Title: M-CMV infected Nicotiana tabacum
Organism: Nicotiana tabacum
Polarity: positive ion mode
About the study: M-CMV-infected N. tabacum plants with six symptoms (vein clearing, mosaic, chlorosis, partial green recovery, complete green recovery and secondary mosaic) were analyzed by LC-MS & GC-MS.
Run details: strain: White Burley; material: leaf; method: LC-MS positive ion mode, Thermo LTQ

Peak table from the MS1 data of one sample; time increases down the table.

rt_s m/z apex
287 858.2 1.4e4
287 847.5 1.4e4
287 832.5 2.2e4
287 354.3 1.8e4
287 525.5 1.7e4
287 219.2 1.7e4
287 237.1 1.4e4
287 931.3 1.4e4
288 427.4 5.5e4
288 822.5 1.8e4
288 734.6 1.7e4
288 851.2 5.1e4
288 361.4 4.1e4
288 776.5 2.0e4
288 588.0 1.6e4
288 904.1 1.4e4
289 873.5 2.8e4
289 339.8 1.5e4
289 595.5 1.4e4
289 382.3 1.4e4
289 725.8 1.3e4
289 655.8 2.5e4
289 878.3 1.5e4
289 322.4 1.4e4
289 731.6 1.4e4
289 717.6 1.4e4
290 340.4 3.9e4
290 373.4 3.9e4
290 689.0 3.0e4
290 721.1 3.0e4
290 393.2 2.5e4
290 732.6 2.0e4
290 628.5 2.0e4
290 623.4 1.8e4
290 454.2 1.7e4
290 328.2 1.7e4
290 999.7 1.5e4
290 310.2 5.1e4
290 406.5 3.8e4
290 385.4 3.1e4
290 384.4 3.0e4
290 695.4 2.9e4
290 723.4 2.7e4
290 669.7 1.9e4
290 419.2 1.9e4
290 874.4 1.8e4
290 854.6 1.8e4
290 737.4 1.6e4
291 594.3 2.7e4
291 987.4 2.4e4
291 595.1 2.1e4
291 572.2 1.5e4
291 214.3 7.0e4
291 240.3 5.6e4
291 272.2 3.1e4
291 505.5 2.6e4
291 435.4 1.9e4
291 926.6 1.7e4
291 972.7 1.6e4
291 178.1 1.4e4
291 235.1 3.1e4
291 509.3 2.3e4
291 236.1 2.2e4
291 273.3 1.7e4
292 593.6 2.8e4
292 588.3 2.7e4
292 342.2 2.3e4
292 92.1 2.1e4
292 691.5 1.6e4
292 980.9 1.5e4
292 649.7 1.4e4
292 469.4 2.7e4
292 464.3 2.5e4
292 989.3 2.0e4
292 901.4 1.9e4
292 987.9 1.7e4
292 334.3 1.6e4
293 834.6 4.8e4
293 455.4 4.7e4
293 836.6 1.5e4
293 329.2 3.5e4
293 94.1 3.5e4
293 250.3 3.2e4
293 295.9 2.5e4
293 428.5 1.6e4
293 790.5 6.7e4
293 789.6 3.1e4
293 445.4 2.5e4
293 652.4 1.7e4
293 447.4 1.5e4
293 521.5 1.4e4
293 516.3 1.4e4
294 731.6 3.9e4
294 726.4 3.6e4
294 956.6 3.1e4
294 332.3 2.9e4
294 441.4 1.7e4
294 436.3 1.6e4
294 811.8 1.3e4
294 331.2 6.1e4
294 859.7 1.9e4
294 525.4 1.5e4
294 337.5 1.4e4
294 365.3 1.4e4
294 545.5 1.3e4
295 377.4 3.9e4
295 991.5 3.0e4
295 852.4 2.4e4
295 907.8 2.0e4
295 322.2 4.9e4
295 371.5 4.1e4
295 167.1 2.1e4
295 666.9 2.0e4
295 542.2 1.5e4
295 613.4 1.4e4
295 339.5 6.1e4
295 223.2 5.1e4
295 286.4 3.4e4
295 413.3 3.2e4
295 307.3 2.9e4
295 585.2 1.7e4
295 402.4 1.7e4
295 326.3 1.5e4
295 224.1 1.5e4
295 911.0 1.4e4
296 300.2 2.9e4
296 815.6 1.9e4
296 408.3 1.6e4
296 616.2 1.6e4
296 687.7 1.5e4
296 193.1 1.4e4
296 372.2 6.4e4
296 197.0 4.3e4
296 529.6 4.0e4
296 161.0 3.9e4
296 928.5 1.9e4
296 729.4 1.6e4
297 313.3 7.2e4
297 387.4 5.9e4
297 602.4 3.2e4
297 418.3 2.7e4
297 506.7 2.5e4
297 721.6 2.1e4
297 745.2 1.9e4
297 456.5 1.8e4
297 419.4 1.6e4
297 623.9 1.6e4
297 747.3 1.4e4
297 665.9 1.4e4
297 903.6 1.4e4
297 836.7 1.3e4
297 787.7 1.3e4
297 661.0 7.2e4
297 409.3 6.9e4
297 679.0 5.9e4
297 375.4 5.6e4
297 403.5 5.2e4
297 829.6 5.1e4
297 705.4 4.8e4
297 685.2 4.7e4
297 677.0 4.7e4
297 227.2 3.7e4
297 722.4 3.4e4
297 607.5 2.4e4
297 443.4 2.3e4
297 719.6 2.2e4
297 718.4 2.1e4
297 642.6 2.0e4
297 715.7 1.9e4
297 420.4 1.8e4
297 417.3 1.8e4
297 643.5 1.8e4
297 383.4 1.7e4
297 446.4 1.6e4
297 727.3 1.6e4
297 641.4 1.5e4
297 749.4 1.4e4
297 730.6 1.3e4
297 677.5 4.5e4
297 612.2 3.3e4
297 242.2 3.2e4
297 451.4 2.6e4
297 763.5 2.5e4
297 247.2 2.4e4
297 675.6 2.3e4
297 648.1 1.7e4
297 555.6 1.5e4
297 433.4 1.3e4
298 373.3 4.2e4
298 554.6 2.1e4
298 837.6 2.0e4
298 584.3 1.8e4
298 297.2 1.4e4
298 588.2 3.5e4
298 401.5 1.7e4
298 523.1 1.6e4
298 547.5 1.6e4
299 158.1 4.9e4
299 599.5 4.8e4
299 525.4 3.9e4
